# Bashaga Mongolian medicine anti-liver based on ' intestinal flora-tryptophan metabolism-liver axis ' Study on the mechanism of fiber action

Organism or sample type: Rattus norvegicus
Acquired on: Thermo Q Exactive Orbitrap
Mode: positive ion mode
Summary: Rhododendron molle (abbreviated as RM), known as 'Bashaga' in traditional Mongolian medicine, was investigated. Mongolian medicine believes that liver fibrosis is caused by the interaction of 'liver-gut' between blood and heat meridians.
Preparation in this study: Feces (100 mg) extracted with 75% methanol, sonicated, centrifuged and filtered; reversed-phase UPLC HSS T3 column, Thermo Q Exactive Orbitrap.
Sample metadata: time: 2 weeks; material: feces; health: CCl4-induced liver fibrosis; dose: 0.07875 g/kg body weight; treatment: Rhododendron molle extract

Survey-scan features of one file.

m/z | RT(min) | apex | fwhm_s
176.959 | 0.25 | 9.0e5 | 67
139.988 | 0.25 | 5.5e5 | 54
141.953 | 0.28 | 4.0e5 | 34
140.951 | 0.46 | 1.2e6 | 9
427.357 | 0.54 | 2.7e5 | 52
409.346 | 0.57 | 1.4e5 | 26
140.951 | 0.61 | 1.1e6 | 26
141.953 | 0.90 | 3.8e5 | 41
159.976 | 0.90 | 1.9e5 | 15
219.898 | 0.90 | 1.4e5 | 17
131.930 | 0.93 | 1.5e6 | 69
155.975 | 0.93 | 1.0e6 | 71
143.997 | 0.93 | 6.5e5 | 15
113.968 | 0.93 | 1.8e5 | 24
113.960 | 0.93 | 1.5e5 | 37
277.905 | 0.93 | 1.4e5 | 13
145.009 | 1.11 | 8.6e5 | 17
244.055 | 1.11 | 6.1e5 | 13
248.090 | 1.11 | 3.1e5 | 13
179.981 | 1.11 | 1.8e5 | 23
245.948 | 1.11 | 1.6e5 | 23
112.112 | 1.15 | 1.5e6 | 17
214.912 | 1.15 | 8.4e5 | 13
222.939 | 1.15 | 4.5e5 | 10
266.911 | 1.15 | 4.2e5 | 11
259.991 | 1.15 | 3.9e5 | 6
272.942 | 1.15 | 3.4e5 | 13
304.853 | 1.15 | 3.1e5 | 15
222.931 | 1.15 | 1.8e5 | 13
239.966 | 1.18 | 2.2e6 | 8
182.962 | 1.18 | 2.2e6 | 10
190.989 | 1.18 | 2.1e6 | 8
268.948 | 1.18 | 2.0e6 | 8
114.988 | 1.18 | 1.9e6 | 10
265.015 | 1.18 | 1.8e6 | 8
156.014 | 1.18 | 1.8e6 | 10
288.956 | 1.18 | 1.8e6 | 6
142.035 | 1.18 | 1.7e6 | 10
123.014 | 1.18 | 1.6e6 | 10
287.959 | 1.18 | 1.4e6 | 8
222.979 | 1.18 | 1.4e6 | 10
141.051 | 1.18 | 1.3e6 | 8
263.010 | 1.18 | 1.3e6 | 8
318.908 | 1.18 | 1.2e6 | 10
402.936 | 1.18 | 1.2e6 | 6
304.969 | 1.18 | 1.2e6 | 6
401.940 | 1.18 | 1.2e6 | 6
147.025 | 1.18 | 1.2e6 | 10
258.990 | 1.18 | 1.1e6 | 10
230.890 | 1.18 | 1.1e6 | 15
330.931 | 1.18 | 9.7e5 | 8
302.936 | 1.18 | 9.4e5 | 8
174.025 | 1.18 | 9.2e5 | 10
416.916 | 1.18 | 9.0e5 | 6
258.963 | 1.18 | 8.7e5 | 10
261.005 | 1.18 | 8.7e5 | 8
272.903 | 1.18 | 8.5e5 | 10
192.986 | 1.18 | 8.5e5 | 6
149.030 | 1.18 | 8.0e5 | 13
124.041 | 1.18 | 7.6e5 | 8
191.990 | 1.18 | 7.2e5 | 8
120.981 | 1.18 | 7.0e5 | 10
214.918 | 1.18 | 6.8e5 | 10
230.928 | 1.18 | 6.7e5 | 13
215.993 | 1.18 | 6.7e5 | 13
284.926 | 1.18 | 6.7e5 | 6
372.944 | 1.18 | 6.4e5 | 6
167.013 | 1.18 | 6.3e5 | 10
348.941 | 1.18 | 6.3e5 | 6
271.916 | 1.18 | 5.8e5 | 10
183.963 | 1.18 | 5.6e5 | 13
251.951 | 1.18 | 5.2e5 | 10
263.933 | 1.18 | 4.9e5 | 10
398.905 | 1.18 | 4.8e5 | 6
246.978 | 1.18 | 4.6e5 | 8
227.944 | 1.18 | 4.6e5 | 10
290.913 | 1.18 | 4.5e5 | 13
171.043 | 1.18 | 4.4e5 | 8
233.941 | 1.18 | 4.3e5 | 10
236.975 | 1.18 | 4.0e5 | 10
214.005 | 1.18 | 3.8e5 | 10
317.900 | 1.18 | 3.8e5 | 10
145.035 | 1.18 | 3.8e5 | 8
242.914 | 1.18 | 3.6e5 | 10
242.951 | 1.18 | 3.6e5 | 10
260.987 | 1.18 | 3.5e5 | 10
160.046 | 1.18 | 3.5e5 | 10
237.971 | 1.18 | 3.4e5 | 8
274.967 | 1.18 | 3.2e5 | 10
258.928 | 1.18 | 2.2e5 | 10
114.040 | 1.18 | 2.0e5 | 8
271.954 | 1.18 | 2.0e5 | 10
119.019 | 1.18 | 1.8e5 | 8
404.894 | 1.18 | 1.8e5 | 8
316.875 | 1.18 | 1.7e5 | 11
248.900 | 1.22 | 2.0e6 | 15
235.974 | 1.22 | 1.2e6 | 13
110.005 | 1.22 | 1.1e6 | 10
110.006 | 1.22 | 7.9e5 | 13
300.897 | 1.22 | 6.2e5 | 13
129.015 | 1.22 | 6.1e5 | 10
240.917 | 1.22 | 5.5e5 | 10
249.926 | 1.22 | 5.4e5 | 13
245.995 | 1.22 | 5.4e5 | 8
124.025 | 1.22 | 4.7e5 | 8
281.944 | 1.22 | 4.5e5 | 10
248.938 | 1.22 | 4.1e5 | 10
312.920 | 1.22 | 3.9e5 | 8
146.997 | 1.22 | 3.9e5 | 8
110.004 | 1.22 | 3.8e5 | 8
332.964 | 1.22 | 3.5e5 | 8
253.943 | 1.22 | 3.3e5 | 13
296.966 | 1.22 | 3.3e5 | 10
362.881 | 1.22 | 3.1e5 | 10
133.017 | 1.22 | 3.0e5 | 8
262.007 | 1.22 | 2.9e5 | 8
128.058 | 1.22 | 2.8e5 | 8
219.001 | 1.22 | 2.8e5 | 8
334.886 | 1.22 | 2.8e5 | 10
235.015 | 1.22 | 2.6e5 | 8
192.977 | 1.25 | 1.1e6 | 15
204.928 | 1.25 | 7.9e5 | 13
208.955 | 1.25 | 4.6e5 | 15
265.930 | 1.25 | 2.4e5 | 10
194.975 | 1.25 | 2.1e5 | 17
116.071 | 1.29 | 1.6e6 | 13
215.088 | 1.29 | 1.2e6 | 8
133.097 | 1.29 | 1.0e6 | 11
168.077 | 1.29 | 8.2e5 | 13
279.229 | 1.29 | 6.7e5 | 8
129.102 | 1.29 | 6.5e5 | 11
161.129 | 1.29 | 4.3e5 | 13
174.160 | 1.29 | 3.2e5 | 11
301.141 | 1.29 | 3.1e5 | 26
215.150 | 1.29 | 2.7e5 | 13
200.151 | 1.29 | 2.1e5 | 8
109.076 | 1.29 | 1.8e5 | 11
139.915 | 1.32 | 1.3e6 | 9
239.150 | 1.32 | 1.0e6 | 11
227.116 | 1.32 | 1.0e6 | 9
317.115 | 1.32 | 6.4e5 | 9
290.207 | 1.32 | 3.7e5 | 9
175.144 | 1.32 | 3.5e5 | 13
211.142 | 1.32 | 2.9e5 | 9
247.038 | 1.32 | 2.3e5 | 11
351.176 | 1.32 | 2.0e5 | 15
248.160 | 1.32 | 1.6e5 | 13
156.077 | 1.36 | 1.7e6 | 11
171.149 | 1.36 | 1.3e6 | 13
309.166 | 1.36 | 1.1e6 | 15
241.166 | 1.36 | 6.5e5 | 7
198.087 | 1.36 | 5.3e5 | 13
156.150 | 1.36 | 4.9e5 | 7
170.093 | 1.36 | 4.7e5 | 11
110.072 | 1.36 | 3.6e5 | 11
203.139 | 1.36 | 3.1e5 | 11
210.124 | 1.36 | 2.7e5 | 15
191.139 | 1.36 | 2.7e5 | 13
167.118 | 1.36 | 2.4e5 | 9
122.081 | 1.36 | 2.2e5 | 13
152.068 | 1.36 | 2.2e5 | 9
187.144 | 1.40 | 1.9e6 | 13
182.093 | 1.40 | 1.2e6 | 13
392.166 | 1.40 | 1.0e6 | 13
293.171 | 1.40 | 5.6e5 | 15
287.889 | 1.40 | 4.5e5 | 11
269.161 | 1.40 | 3.7e5 | 13
288.119 | 1.40 | 3.1e5 | 13
280.129 | 1.40 | 3.0e5 | 9
218.150 | 1.40 | 2.8e5 | 15
272.197 | 1.40 | 2.7e5 | 11
261.156 | 1.40 | 2.4e5 | 11
244.129 | 1.40 | 2.2e5 | 9
158.093 | 1.40 | 1.9e5 | 24
272.124 | 1.40 | 1.8e5 | 11
318.130 | 1.40 | 1.7e5 | 9
275.171 | 1.40 | 1.6e5 | 9
342.140 | 1.40 | 1.5e5 | 11
273.144 | 1.43 | 2.1e6 | 13
291.155 | 1.43 | 1.2e6 | 13
262.049 | 1.43 | 9.2e5 | 13
106.050 | 1.43 | 7.9e5 | 11
134.045 | 1.43 | 6.9e5 | 11
174.985 | 1.43 | 3.6e5 | 9
357.133 | 1.43 | 3.3e5 | 9
184.969 | 1.43 | 2.2e5 | 11
134.118 | 1.47 | 2.0e6 | 11
205.155 | 1.47 | 1.6e6 | 13
167.074 | 1.47 | 1.3e6 | 11
219.027 | 1.47 | 6.4e5 | 6
219.134 | 1.47 | 2.8e5 | 15
166.107 | 1.47 | 2.3e5 | 13
383.123 | 1.47 | 2.1e5 | 11
315.155 | 1.47 | 1.7e5 | 21
169.097 | 1.50 | 2.3e6 | 8
102.055 | 1.50 | 2.3e6 | 13
133.927 | 1.50 | 1.6e6 | 11
265.023 | 1.50 | 1.6e6 | 11
164.128 | 1.50 | 1.5e6 | 13
272.964 | 1.50 | 1.4e6 | 6
172.957 | 1.50 | 1.4e6 | 8
237.956 | 1.50 | 1.4e6 | 6
134.060 | 1.50 | 1.3e6 | 8
151.938 | 1.50 | 1.3e6 | 8
249.127 | 1.50 | 1.2e6 | 8
206.102 | 1.50 | 1.1e6 | 15
239.139 | 1.50 | 1.1e6 | 11
189.135 | 1.50 | 1.0e6 | 11
289.151 | 1.50 | 9.9e5 | 11
451.030 | 1.50 | 9.5e5 | 8
147.077 | 1.50 | 9.2e5 | 11
249.046 | 1.50 | 8.0e5 | 8
252.956 | 1.50 | 6.1e5 | 8
194.102 | 1.50 | 5.8e5 | 11
333.166 | 1.50 | 5.6e5 | 13
198.097 | 1.50 | 5.5e5 | 11
192.123 | 1.50 | 5.4e5 | 13
303.155 | 1.50 | 5.2e5 | 11
174.954 | 1.50 | 5.0e5 | 8
261.181 | 1.50 | 4.9e5 | 8
180.087 | 1.50 | 4.7e5 | 21
204.098 | 1.50 | 4.6e5 | 13
233.982 | 1.50 | 4.5e5 | 11
258.110 | 1.50 | 4.4e5 | 19
139.531 | 1.50 | 4.4e5 | 13
108.914 | 1.50 | 4.3e5 | 13
224.113 | 1.50 | 4.2e5 | 13
196.108 | 1.50 | 4.1e5 | 13
302.135 | 1.50 | 4.1e5 | 19
136.097 | 1.50 | 3.3e5 | 13
305.124 | 1.50 | 3.3e5 | 13
230.186 | 1.50 | 3.2e5 | 15
210.043 | 1.50 | 3.2e5 | 11
151.087 | 1.50 | 3.1e5 | 13
222.135 | 1.50 | 2.9e5 | 11
126.925 | 1.50 | 2.8e5 | 8
247.985 | 1.50 | 2.6e5 | 8
261.145 | 1.50 | 2.3e5 | 15
259.165 | 1.50 | 2.3e5 | 17
124.076 | 1.50 | 2.2e5 | 8
131.034 | 1.50 | 2.2e5 | 8
269.124 | 1.50 | 2.0e5 | 13
262.140 | 1.50 | 1.9e5 | 13
277.860 | 1.50 | 1.9e5 | 13
139.924 | 1.50 | 1.9e5 | 11
247.165 | 1.50 | 1.7e5 | 11
229.155 | 1.50 | 1.7e5 | 11
240.098 | 1.50 | 1.7e5 | 9
252.134 | 1.50 | 1.5e5 | 9
324.129 | 1.50 | 1.4e5 | 17
123.056 | 1.50 | 1.4e5 | 11
164.092 | 1.54 | 2.1e6 | 11
113.071 | 1.54 | 1.2e6 | 11
234.990 | 1.54 | 1.0e6 | 11
134.081 | 1.54 | 9.7e5 | 15
381.079 | 1.54 | 7.1e5 | 15
275.160 | 1.54 | 6.1e5 | 15
330.118 | 1.54 | 5.3e5 | 8
220.974 | 1.54 | 4.8e5 | 11
253.001 | 1.54 | 4.2e5 | 11
279.000 | 1.54 | 4.2e5 | 11
262.985 | 1.54 | 3.9e5 | 13
260.197 | 1.54 | 3.9e5 | 15
316.103 | 1.54 | 3.8e5 | 11
216.980 | 1.54 | 2.6e5 | 13
215.972 | 1.54 | 2.5e5 | 13
308.134 | 1.54 | 2.2e5 | 15
275.993 | 1.54 | 2.0e5 | 13
172.974 | 1.54 | 1.5e5 | 11
174.969 | 1.57 | 2.4e6 | 15
115.087 | 1.57 | 1.1e6 | 13
132.113 | 1.57 | 7.2e5 | 11
208.118 | 1.57 | 6.8e5 | 15
166.053 | 1.57 | 5.7e5 | 11
114.055 | 1.57 | 3.9e5 | 17
198.969 | 1.57 | 2.7e5 | 21
245.077 | 1.57 | 2.6e5 | 11
130.098 | 1.57 | 1.8e5 | 13
234.108 | 1.57 | 1.5e5 | 8
235.013 | 1.61 | 2.3e6 | 11
265.001 | 1.61 | 2.3e6 | 11
122.072 | 1.61 | 2.2e6 | 6
246.181 | 1.61 | 1.9e6 | 13
144.048 | 1.61 | 1.7e6 | 9
355.032 | 1.61 | 1.3e6 | 9
170.034 | 1.61 | 1.3e6 | 6
222.990 | 1.61 | 1.1e6 | 11
248.990 | 1.61 | 9.9e5 | 11
132.958 | 1.61 | 9.9e5 | 17
263.993 | 1.61 | 9.7e5 | 11
178.020 | 1.61 | 9.6e5 | 9
204.980 | 1.61 | 9.4e5 | 13
176.128 | 1.61 | 9.3e5 | 9
138.055 | 1.61 | 9.1e5 | 9
219.035 | 1.61 | 8.6e5 | 11
291.137 | 1.61 | 8.0e5 | 9
206.139 | 1.61 | 8.0e5 | 11
242.953 | 1.61 | 7.5e5 | 9
185.039 | 1.61 | 7.1e5 | 9
421.019 | 1.61 | 6.9e5 | 9
133.531 | 1.61 | 6.9e5 | 11
246.006 | 1.61 | 6.7e5 | 9
124.526 | 1.61 | 6.1e5 | 9
146.081 | 1.61 | 5.9e5 | 15
173.092 | 1.61 | 5.9e5 | 11
174.076 | 1.61 | 5.6e5 | 19
157.008 | 1.61 | 5.3e5 | 9
158.081 | 1.61 | 5.2e5 | 13
218.102 | 1.61 | 5.1e5 | 17
250.129 | 1.61 | 4.9e5 | 19
220.118 | 1.61 | 4.8e5 | 23
385.065 | 1.61 | 4.7e5 | 9
254.981 | 1.61 | 4.7e5 | 9
391.009 | 1.61 | 4.6e5 | 6
157.097 | 1.61 | 4.5e5 | 11
115.039 | 1.61 | 4.3e5 | 11
249.977 | 1.61 | 4.1e5 | 9
253.023 | 1.61 | 4.0e5 | 9
385.043 | 1.61 | 3.8e5 | 6
203.972 | 1.61 | 3.7e5 | 11
243.145 | 1.61 | 3.6e5 | 15
168.087 | 1.61 | 3.6e5 | 9
260.053 | 1.61 | 3.5e5 | 17
325.022 | 1.61 | 3.4e5 | 15
233.063 | 1.61 | 3.1e5 | 11
236.113 | 1.61 | 3.1e5 | 15
277.001 | 1.61 | 3.1e5 | 17
141.953 | 1.61 | 3.0e5 | 34
189.087 | 1.61 | 3.0e5 | 15
328.187 | 1.61 | 3.0e5 | 15
200.044 | 1.61 | 2.9e5 | 17
177.087 | 1.61 | 2.6e5 | 8
266.123 | 1.61 | 2.5e5 | 28
156.959 | 1.61 | 2.4e5 | 9
286.140 | 1.61 | 2.3e5 | 21
190.964 | 1.61 | 2.2e5 | 9
252.108 | 1.61 | 2.1e5 | 23
133.008 | 1.61 | 2.1e5 | 9
191.066 | 1.61 | 2.0e5 | 9
125.071 | 1.61 | 2.0e5 | 26
213.123 | 1.61 | 2.0e5 | 11
185.985 | 1.61 | 2.0e5 | 9
358.161 | 1.61 | 1.9e5 | 13
185.961 | 1.61 | 1.8e5 | 11
158.997 | 1.61 | 1.8e5 | 13
322.915 | 1.61 | 1.7e5 | 9
297.986 | 1.61 | 1.7e5 | 11
236.149 | 1.61 | 1.7e5 | 17
202.964 | 1.61 | 1.6e5 | 13
116.952 | 1.61 | 1.5e5 | 13
293.134 | 1.61 | 1.5e5 | 17
128.963 | 1.61 | 1.4e5 | 9
186.969 | 1.65 | 1.9e6 | 13
164.985 | 1.65 | 1.6e6 | 6
155.975 | 1.65 | 1.5e6 | 84
206.995 | 1.65 | 1.0e6 | 6
232.974 | 1.65 | 8.9e5 | 15
104.071 | 1.65 | 8.6e5 | 13
177.007 | 1.65 | 6.3e5 | 6
144.958 | 1.65 | 6.1e5 | 17
216.123 | 1.65 | 5.8e5 | 15
154.967 | 1.65 | 5.6e5 | 19
234.134 | 1.65 | 4.6e5 | 17
167.974 | 1.65 | 4.3e5 | 15
297.144 | 1.65 | 4.0e5 | 6
188.001 | 1.65 | 3.5e5 | 13
145.050 | 1.65 | 3.5e5 | 19
162.076 | 1.65 | 3.5e5 | 36
146.974 | 1.65 | 3.3e5 | 6
267.975 | 1.65 | 2.7e5 | 9
248.124 | 1.65 | 2.6e5 | 13
258.979 | 1.65 | 2.5e5 | 9
129.066 | 1.65 | 2.4e5 | 15
402.162 | 1.65 | 2.3e5 | 15
184.953 | 1.65 | 2.3e5 | 9
280.139 | 1.65 | 2.3e5 | 28
402.056 | 1.65 | 2.2e5 | 9
249.988 | 1.65 | 2.2e5 | 9
175.018 | 1.65 | 2.2e5 | 9
192.087 | 1.65 | 2.2e5 | 26
116.965 | 1.65 | 2.2e5 | 26
159.113 | 1.65 | 2.2e5 | 26
173.961 | 1.65 | 2.0e5 | 9
160.953 | 1.65 | 1.8e5 | 15
307.113 | 1.65 | 1.8e5 | 17
304.904 | 1.65 | 1.7e5 | 9
131.951 | 1.65 | 1.4e5 | 15
244.079 | 1.68 | 2.2e6 | 13
443.048 | 1.68 | 1.7e6 | 13
175.071 | 1.68 | 1.7e6 | 13
365.105 | 1.68 | 1.3e6 | 13
360.150 | 1.68 | 4.0e5 | 13
132.077 | 1.68 | 3.8e5 | 11
266.065 | 1.68 | 3.6e5 | 9
433.020 | 1.68 | 3.6e5 | 11
127.039 | 1.68 | 3.1e5 | 32
427.076 | 1.68 | 2.7e5 | 6
337.022 | 1.68 | 2.7e5 | 15
262.103 | 1.68 | 2.1e5 | 9
161.092 | 1.68 | 1.9e5 | 15
